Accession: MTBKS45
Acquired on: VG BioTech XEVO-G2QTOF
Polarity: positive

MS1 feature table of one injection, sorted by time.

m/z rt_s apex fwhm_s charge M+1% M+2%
96.964 3 5.3e2 1 - - -
145.930 3 3.8e2 2 - - -
96.961 4 4.4e2 3 - - -
182.987 4 5.5e2 2 - - -
97.970 4 5.1e2 2 - - -
158.004 5 4.0e2 1 - - -
159.970 6 4.0e2 2 - - -
142.959 6 3.4e2 1 - - -
145.931 7 4.5e2 3 - - -
97.971 8 4.0e2 1 - - -
159.969 8 3.8e2 1 - - -
145.956 8 3.3e2 2 - - -
159.966 8 3.7e2 3 - - -
184.987 8 4.0e2 3 - - -
158.004 9 4.1e2 2 - - -
117.936 9 3.6e2 1 - - -
145.931 10 4.2e2 1 - - -
159.970 10 4.9e2 1 - - -
118.944 11 3.8e2 1 - - -
96.962 11 5.2e2 0 - - -
184.987 12 3.3e2 1 - - -
97.969 13 4.8e2 1 - - -
97.971 14 4.8e2 3 - - -
142.965 14 5.2e2 1 - - -
117.936 14 4.4e2 2 - - -
184.987 14 3.5e2 1 - - -
163.943 15 4.9e2 2 - - -
118.944 16 3.5e2 2 - - -
97.968 16 4.0e2 2 - - -
142.963 17 3.5e2 1 - - -
156.969 17 3.3e2 0 - - -
182.963 17 3.3e2 2 - - -
145.931 18 4.6e2 7 - - -
96.962 18 3.9e2 2 - - -
171.150 18 3.8e2 2 - - -
182.988 18 4.0e2 2 - - -
182.986 19 4.5e2 3 - - -
158.005 19 3.7e2 2 - - -
159.970 19 5.1e2 1 - - -
97.970 19 4.9e2 2 - - -
